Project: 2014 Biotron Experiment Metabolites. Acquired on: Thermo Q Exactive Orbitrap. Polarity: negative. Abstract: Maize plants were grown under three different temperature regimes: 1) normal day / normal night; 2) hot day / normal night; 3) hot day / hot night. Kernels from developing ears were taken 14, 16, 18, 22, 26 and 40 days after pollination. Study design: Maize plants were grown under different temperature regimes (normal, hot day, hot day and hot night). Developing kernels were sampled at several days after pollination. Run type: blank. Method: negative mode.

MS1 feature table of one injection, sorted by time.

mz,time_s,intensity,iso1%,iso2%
92.9275,56,3.3e4,-,-
302.8987,56,2.3e4,-,-
524.8473,56,1.9e4,-,-
310.8572,56,1.7e4,-,-
154.8985,56,1.6e4,-,-
125.0356,56,1.5e4,-,-
238.8916,57,2.0e5,-,-
104.9537,57,1.7e5,-,-
306.9183,57,8.1e4,-,-
368.8893,57,5.6e4,-,-
99.0084,57,4.5e4,-,-
244.8972,57,2.7e4,-,-
94.9247,57,2.2e4,-,-
328.9039,57,1.9e4,-,-
242.8997,57,1.8e4,-,-
228.9025,57,1.5e4,-,-
154.9282,57,9.6e4,-,-
260.8731,57,5.4e4,-,-
194.9665,57,4.3e4,-,-
157.0115,57,3.8e4,-,-
316.8743,57,3.6e4,-,-
116.9472,57,2.3e4,-,-
189.8889,57,2.3e4,-,-
260.9158,57,2.2e4,-,-
442.8935,57,2.0e4,-,-
154.9186,57,1.6e4,-,-
232.9444,57,2.0e5,-,-
126.9793,57,1.6e5,-,-
248.9090,57,7.8e4,-,-
150.9826,57,5.6e4,-,-
234.9118,57,4.6e4,-,-
374.9058,57,4.0e4,-,-
420.9060,57,3.9e4,-,-
112.9726,57,3.9e4,-,-
436.8776,57,3.3e4,-,-
132.9462,57,2.4e4,-,-
272.9537,57,2.2e4,-,-
430.8612,57,2.1e4,-,-
140.9805,57,2.0e4,-,-
160.9124,57,1.9e4,-,-
322.9132,58,6.3e4,-,-
514.8926,58,3.4e4,-,-
162.9082,58,3.3e4,-,-
456.8611,58,3.2e4,-,-
186.9391,58,3.0e4,-,-
520.9097,58,2.5e4,-,-
194.9464,58,2.2e4,-,-
118.9268,58,2.0e4,-,-
246.8859,58,1.7e4,-,-
254.9262,58,1.4e5,-,-
384.8840,58,3.0e4,-,-
311.9338,58,2.9e4,-,-
508.8754,58,2.1e4,-,-
414.8896,58,2.0e4,-,-
438.8705,58,1.8e4,-,-
588.8966,58,1.6e4,-,-
138.9792,58,1.6e4,-,-
204.9664,58,5.2e4,-,-
264.8812,58,4.5e4,-,-
390.9007,58,2.3e4,-,-
470.8857,58,2.1e4,-,-
226.9180,58,2.1e4,-,-
400.8565,58,2.0e4,-,-
452.8717,58,1.7e4,-,-
504.8649,58,1.5e4,-,-
113.0105,58,1.5e4,-,-
316.8960,59,5.3e4,-,-
332.8693,59,3.2e4,-,-
294.9146,59,3.1e4,-,-
113.0173,59,2.2e4,-,-
174.9497,59,2.1e4,-,-
144.9422,59,9.5e4,-,-
222.9195,59,6.0e4,-,-
402.8982,59,4.7e4,-,-
132.9673,59,2.5e4,-,-
256.9367,59,2.2e4,-,-
379.9214,59,2.1e4,-,-
252.9028,59,2.1e4,-,-
160.9400,59,1.7e4,-,-
278.9709,59,1.7e4,-,-
112.9546,59,1.6e4,-,-
173.0066,60,1.0e5,-,-
302.8948,60,2.9e4,-,-
210.9832,60,2.8e4,-,-
140.9861,60,2.8e4,-,-
244.9473,60,2.1e4,-,-
262.9541,60,1.6e4,-,-
328.8607,60,1.6e4,-,-
226.9272,60,1.1e5,-,-
124.9835,60,5.9e4,-,-
192.9707,60,2.3e4,-,-
181.9319,60,2.1e4,-,-
156.8948,60,1.9e4,-,-
333.9145,60,1.8e4,-,-
234.9768,60,1.6e4,-,-
202.9608,60,3.2e4,-,-
169.9453,60,2.3e4,-,-
232.9317,60,1.9e4,-,-
170.9909,60,1.8e4,-,-
158.0142,61,1.5e4,-,-
248.9183,61,1.1e5,-,-
196.8940,61,6.1e4,-,-
171.9411,61,7.7e4,-,-
135.0298,62,9.5e4,-,-
91.0127,62,2.9e4,-,-
165.0402,62,2.4e4,-,-
182.9414,62,1.9e4,-,-
174.9339,62,7.2e4,-,-
115.0011,62,3.1e4,-,-
272.8897,63,4.7e4,-,-
112.9533,63,2.1e4,-,-
228.9269,63,1.7e4,-,-
142.9466,64,3.4e4,-,-
103.0033,64,3.3e4,-,-
219.8926,65,1.7e4,-,-
318.8689,65,1.7e4,-,-
99.0083,65,4.7e4,-,-
179.0195,65,1.6e4,-,-
149.0089,65,5.8e4,-,-
234.3690,65,1.8e4,-,-
248.8998,66,2.3e4,-,-
218.9230,66,1.7e4,-,-
146.9610,66,1.7e5,-,-
216.9961,66,1.6e4,-,-
259.9185,67,1.6e4,-,-
112.9822,67,4.6e4,-,-
128.9472,67,4.8e4,-,-
112.9542,67,2.0e4,-,-
186.9859,68,9.3e4,-,-
90.9938,68,2.7e4,-,-
90.9802,68,2.1e4,-,-
355.8187,68,1.7e4,-,-
111.0085,68,2.8e4,-,-
464.8685,69,1.9e4,-,-
384.8615,70,2.4e4,-,-
113.0174,70,2.0e4,-,-
100.0036,71,1.3e5,-,-
91.0261,71,2.1e4,-,-
160.8926,71,2.0e4,-,-
92.9275,71,1.7e4,-,-
114.9515,71,2.3e4,-,-
146.9610,72,1.7e5,-,-
90.9800,72,2.2e4,-,-
130.0144,72,2.0e4,-,-
230.9757,72,1.5e4,-,-
168.9458,73,2.8e4,-,-
310.8572,74,1.5e4,-,-
131.0348,76,1.8e4,-,-
112.9724,77,3.4e4,-,-
344.8660,78,2.0e4,-,-
91.0126,78,3.5e4,-,-
155.9774,78,1.8e4,-,-
318.8694,79,2.2e4,-,-
134.0471,79,1.7e4,-,-
336.8579,80,1.9e4,-,-
138.0308,80,1.8e4,-,-
159.8937,81,1.8e4,-,-
250.9153,81,1.6e4,-,-
75.0080,81,1.2e5,-,-
134.9934,81,2.3e4,-,-
146.9610,81,1.7e5,-,-
126.9516,83,1.7e4,-,-
75.0081,83,1.1e5,-,-
186.0016,83,2.0e4,-,-
118.0144,83,4.1e4,-,-
220.9235,84,4.0e4,-,-
132.8677,85,1.7e5,-,-
118.9925,85,3.4e4,-,-
99.0196,85,1.8e4,-,-
212.9517,86,1.7e4,-,-
155.9913,86,2.1e4,-,-
171.9103,86,1.6e4,-,-
100.0036,87,1.4e5,-,-
134.9934,87,2.0e4,-,-
194.9884,87,1.9e4,-,-
188.9715,87,1.7e4,-,-
282.9362,87,1.9e4,-,-
259.9188,87,1.7e4,-,-
328.9057,88,1.8e4,-,-
127.0011,88,2.0e4,-,-
146.9610,88,1.7e5,-,-
127.0149,88,1.3e5,-,-
392.8741,88,2.2e4,-,-
312.9166,89,1.5e4,-,-
173.9369,89,5.2e4,-,-
100.0036,89,1.3e5,-,-
88.9967,89,4.4e4,-,-
84.0085,89,2.4e4,-,-
246.9231,89,1.7e4,-,-
124.0039,90,1.7e4,-,-
454.8437,90,1.5e4,-,-
111.0085,90,2.7e4,-,-
113.0181,90,1.8e4,-,-
92.9275,90,1.7e4,-,-
98.9554,90,1.5e4,-,-
112.9723,91,3.1e4,-,-
260.9160,91,2.4e4,-,-
264.9350,92,1.6e4,-,-
102.0194,92,1.5e4,-,-
89.0093,92,2.0e4,-,-
96.9597,93,1.7e5,-,-
78.9585,93,3.7e4,-,-
134.9932,93,2.5e4,-,-
196.8848,93,1.5e4,-,-
298.8703,94,1.5e4,-,-
302.8963,94,2.8e4,-,-
112.9544,94,2.0e4,-,-
214.9338,94,1.6e4,-,-
112.9723,95,2.5e4,-,-
134.9932,95,1.8e4,-,-
90.9937,95,2.3e4,-,-
219.8928,96,2.1e4,-,-
96.9597,97,1.7e5,-,-
91.0260,97,2.1e4,-,-
146.9610,98,1.7e5,-,-
134.9934,98,2.7e4,-,-
100.0036,99,1.3e5,-,-
118.9926,99,3.7e4,-,-
90.9802,99,2.2e4,-,-
398.7953,99,1.5e4,-,-
308.8636,100,1.6e4,-,-
232.9311,102,1.5e4,-,-
90.9919,103,6.4e4,-,-
113.0179,104,2.1e4,-,-
248.8997,104,2.1e4,-,-
438.8713,104,1.6e4,-,-
112.9542,105,1.9e4,-,-
96.9597,106,1.5e5,-,-
90.9938,106,3.7e4,-,-
112.9724,106,3.4e4,-,-
214.9338,106,1.6e4,-,-
332.9154,107,1.6e4,-,-
524.8471,109,1.6e4,-,-
96.9597,109,1.7e5,-,-
234.3692,109,2.0e4,-,-
103.0398,109,1.6e4,-,-
288.9127,110,1.5e4,-,-
98.9555,110,1.5e4,-,-
132.8677,111,1.5e5,-,-
530.8804,112,1.5e4,-,-
90.9797,112,2.0e4,-,-
155.9913,112,1.8e4,-,-
146.9610,113,1.7e5,-,-
143.0348,113,1.7e4,-,-
302.8952,113,3.1e4,-,-
208.9372,113,2.4e4,-,-
91.0127,113,3.0e4,-,-
111.0085,113,2.9e4,-,-
91.0268,114,1.5e4,-,-
254.8847,115,3.9e4,-,-
438.8720,115,1.8e4,-,-
386.8571,115,1.9e4,-,-
146.9610,116,1.8e5,-,-
302.8983,116,2.2e4,-,-
238.8775,116,1.8e4,-,-
156.9627,116,1.7e4,-,-
134.9934,117,2.5e4,-,-
396.8933,117,1.8e4,-,-
112.9545,118,2.0e4,-,-
304.9034,118,1.7e4,-,-
83.0358,118,1.6e4,-,-
75.0081,119,8.7e4,-,-
400.8563,120,1.5e4,-,-
118.9926,121,3.4e4,-,-
96.9597,122,1.6e5,-,-
92.0065,122,1.5e5,-,-
219.0511,122,1.6e4,-,-
134.9933,123,2.0e4,-,-
292.9505,123,1.6e4,-,-
112.9533,123,2.2e4,-,-
126.8810,123,1.7e4,-,-
96.9597,123,1.8e5,-,-
228.9401,123,1.9e4,-,-
88.9785,124,3.8e4,-,-
89.0097,124,2.3e4,-,-
75.0081,125,8.3e4,-,-
266.9050,125,2.9e4,-,-
324.9075,125,1.8e4,-,-
143.0349,126,1.9e4,-,-
178.8838,126,3.0e4,-,-
306.8984,126,2.1e4,-,-
113.0180,126,1.9e4,-,-
90.9919,127,6.2e4,-,-
302.8984,127,2.1e4,-,-
230.8991,127,1.5e4,-,-
328.9058,127,2.0e4,-,-
78.9585,128,3.6e4,-,-
340.8764,128,1.8e4,-,-
96.9597,129,1.4e5,-,-
112.9822,129,4.9e4,-,-
118.9515,130,1.8e4,-,-
96.9597,132,1.7e5,-,-
134.9934,132,2.9e4,-,-
91.0124,133,3.6e4,-,-
302.8955,133,2.8e4,-,-
464.8687,133,2.1e4,-,-
330.8795,134,1.9e4,-,-
90.9808,134,1.7e4,-,-
112.9545,134,1.7e4,-,-
156.9627,135,1.5e4,-,-
118.9926,136,3.4e4,-,-
164.9052,136,1.6e4,-,-
98.0243,136,8.2e4,-,-
355.8189,136,1.7e4,-,-
113.0181,137,1.9e4,-,-
134.9934,138,2.2e4,-,-
160.8926,138,1.8e4,-,-
146.9610,138,1.7e5,-,-
92.0066,140,1.5e5,-,-
328.9058,140,1.8e4,-,-
242.8995,141,1.9e4,-,-
96.9597,142,1.6e5,-,-
139.0148,142,2.1e4,-,-
260.9160,142,1.6e4,-,-
112.9534,142,2.2e4,-,-
520.9093,143,2.0e4,-,-
264.9352,143,1.7e4,-,-
190.8881,144,1.6e4,-,-
96.9597,144,1.8e5,-,-
216.9288,144,3.2e4,-,-
75.0081,145,7.6e4,-,-
330.8795,145,1.6e4,-,-
302.8967,145,2.4e4,-,-
119.0249,145,1.6e4,-,-
89.0103,146,1.9e4,-,-
252.9029,146,1.6e4,-,-
112.9724,146,3.0e4,-,-
313.9459,146,1.7e4,-,-
134.9934,148,2.6e4,-,-
366.8611,148,1.6e4,-,-
91.0125,149,3.7e4,-,-
91.0264,149,2.2e4,-,-
111.0085,150,2.7e4,-,-
318.8698,150,2.0e4,-,-
78.9585,151,3.6e4,-,-
333.9145,151,1.7e4,-,-
332.8951,151,2.5e4,-,-
317.9512,151,2.0e4,-,-
126.8810,151,1.7e4,-,-
188.8877,151,1.5e4,-,-
420.9059,152,2.0e4,-,-
336.9401,152,1.6e4,-,-
146.9610,152,1.6e5,-,-
134.9934,153,2.4e4,-,-
162.8390,153,1.5e4,-,-
132.8677,153,1.6e5,-,-
256.9001,153,6.3e4,-,-
189.8889,153,2.1e4,-,-
90.9937,153,3.3e4,-,-
246.9233,153,1.6e4,-,-
464.8686,156,1.5e4,-,-
90.9920,157,6.2e4,-,-
302.8985,159,2.4e4,-,-
247.9223,159,1.8e4,-,-
92.0065,160,1.7e5,-,-
132.8677,161,1.5e5,-,-
88.9784,161,3.4e4,-,-
195.9241,161,1.8e4,-,-
146.9610,162,1.5e5,-,-
366.8613,162,1.5e4,-,-
333.9145,162,1.5e4,-,-
332.9155,163,1.6e4,-,-
84.0085,163,1.7e4,-,-
204.9017,163,5.0e4,-,-
302.8983,163,2.2e4,-,-
133.0142,164,4.4e4,-,-
118.9268,164,1.5e4,-,-
160.9401,165,1.5e4,-,-
92.0065,166,1.6e5,-,-
374.8857,166,1.7e4,-,-
134.9934,166,2.7e4,-,-
326.8784,167,1.6e4,-,-
132.8677,167,1.5e5,-,-
88.9967,167,3.5e4,-,-
78.9585,167,3.3e4,-,-
112.9536,167,1.9e4,-,-
112.9722,168,2.4e4,-,-
94.9946,168,1.7e4,-,-
366.8612,169,1.9e4,-,-
90.9920,169,7.1e4,-,-
196.8848,169,1.6e4,-,-
536.8961,169,1.5e4,-,-
314.9322,170,8.4e4,-,-
214.9337,170,2.0e4,-,-
91.0266,170,1.9e4,-,-
146.9610,170,1.7e5,-,-
282.9362,171,1.6e4,-,-
155.9913,171,1.7e4,-,-
470.8856,172,1.7e4,-,-
260.9159,172,1.6e4,-,-
508.8749,173,1.5e4,-,-
324.8876,173,3.7e4,-,-
88.9784,173,2.9e4,-,-
112.9724,173,2.5e4,-,-
244.8972,173,2.0e4,-,-
92.0065,173,1.6e5,-,-
160.9400,174,1.6e4,-,-
302.8985,174,2.4e4,-,-
92.9275,174,1.6e4,-,-
234.3690,174,1.6e4,-,-
